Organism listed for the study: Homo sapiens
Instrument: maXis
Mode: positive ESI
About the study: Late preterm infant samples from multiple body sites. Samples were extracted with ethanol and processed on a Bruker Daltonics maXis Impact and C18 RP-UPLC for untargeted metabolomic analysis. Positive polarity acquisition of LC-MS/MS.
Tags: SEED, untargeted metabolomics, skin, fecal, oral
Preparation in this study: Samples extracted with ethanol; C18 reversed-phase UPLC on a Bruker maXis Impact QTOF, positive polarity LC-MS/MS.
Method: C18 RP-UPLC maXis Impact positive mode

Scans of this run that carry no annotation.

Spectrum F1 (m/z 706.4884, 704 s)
365.1375(276) / 366.1422(54)
409.2697(53) / 438.2876(75)
447.2939(61) / 467.3124(51)
496.3334(54) / 505.3369(70)
679.4603(61) / 706.4865(999)

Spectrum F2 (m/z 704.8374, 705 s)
365.1360(999) / 380.2460(211)
409.2667(200) / 438.2892(256)
447.2957(365) / 467.3096(224)
496.3336(267) / 505.3357(236)
621.4232(204) / 679.4617(212)

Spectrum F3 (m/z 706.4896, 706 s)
365.1371(175) / 380.2477(44)
389.2502(46) / 409.2675(60)
438.2886(63) / 447.2937(57)
467.3124(49) / 621.4175(38)
679.4631(52) / 706.4874(999)

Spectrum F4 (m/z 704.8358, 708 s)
365.1375(999) / 389.2509(321)
438.2904(433) / 447.2941(509)
467.3129(358) / 496.3325(408)
505.3352(332) / 563.3763(374)
621.4216(316) / 679.4636(362)

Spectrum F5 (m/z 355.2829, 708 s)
105.0352(43) / 117.9597(38)
355.2818(999)

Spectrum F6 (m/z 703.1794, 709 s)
365.1383(843) / 380.2484(586)
389.2533(841) / 409.2692(738)
438.2911(999) / 447.2921(778)
467.3093(794) / 505.3344(674)
621.4214(706) / 679.4619(785)

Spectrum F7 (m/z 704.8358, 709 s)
365.1375(999) / 389.2514(420)
409.2690(457) / 438.2882(476)
447.2929(738) / 467.3103(560)
496.3323(501) / 505.3338(444)
563.3784(536) / 679.4611(496)

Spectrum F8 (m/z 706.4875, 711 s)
365.1379(80) / 380.2475(40)
389.2524(40) / 409.2698(50)
438.2893(45) / 447.2919(48)
467.3104(57) / 496.3302(43)
679.4606(40) / 706.4874(999)

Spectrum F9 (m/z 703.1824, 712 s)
117.0908(723) / 365.1374(728)
380.2484(741) / 409.2683(897)
438.2899(888) / 447.2936(772)
467.3105(999) / 496.3316(788)
525.3539(671) / 679.4597(807)

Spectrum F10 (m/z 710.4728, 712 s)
365.1376(202) / 366.1392(67)
706.1534(28) / 706.4870(171)
706.8210(999) / 707.1566(613)
707.4912(315) / 707.8191(83)
708.1555(22)

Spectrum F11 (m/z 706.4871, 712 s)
365.1364(78) / 389.2516(36)
409.2673(47) / 438.2892(47)
447.2934(47) / 467.3095(49)
496.3307(41) / 505.3362(43)
679.4611(39) / 706.4867(999)

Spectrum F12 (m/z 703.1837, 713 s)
117.0911(699) / 365.1365(837)
389.2520(679) / 409.2705(833)
438.2898(999) / 447.2937(882)
467.3124(793) / 496.3336(899)
505.3359(647) / 679.4621(767)

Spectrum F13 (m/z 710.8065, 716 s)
307.1022(37) / 365.1378(466)
366.1417(162) / 367.1461(45)
706.1534(34) / 706.8248(197)
707.1566(999) / 707.4899(539)
707.8266(266) / 708.1568(69)

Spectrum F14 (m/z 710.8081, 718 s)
365.1372(540) / 366.1403(170)
621.4175(54) / 679.4589(58)
706.4830(67) / 706.8237(191)
707.1560(999) / 707.4885(555)
707.8257(240) / 708.1557(56)

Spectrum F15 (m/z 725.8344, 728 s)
380.2443(33) / 409.2685(45)
438.2881(41) / 447.2935(34)
467.3107(34) / 467.8055(21)
496.3266(37) / 621.4192(25)
679.4595(21) / 725.8324(999)

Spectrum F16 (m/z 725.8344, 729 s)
226.9527(39) / 380.2515(28)
389.2526(37) / 438.2937(47)
467.3091(44) / 496.3334(38)
525.3510(31) / 706.1484(35)
706.4802(42) / 725.8340(999)

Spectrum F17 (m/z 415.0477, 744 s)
105.0338(389) / 149.0602(999)
150.0632(92) / 150.9843(116)
195.0121(84) / 212.9855(139)
220.9902(50) / 239.0004(182)
283.0273(253) / 284.0281(43)

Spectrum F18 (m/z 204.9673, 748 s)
77.0390(139) / 95.0499(191)
105.0346(999) / 148.0880(66)
148.9902(64) / 150.9845(654)
151.9837(65) / 168.9958(368)
187.0032(71) / 197.0146(95)

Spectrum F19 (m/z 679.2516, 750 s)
337.1057(540) / 338.1093(101)
365.1368(999) / 366.1404(189)
367.1441(32)
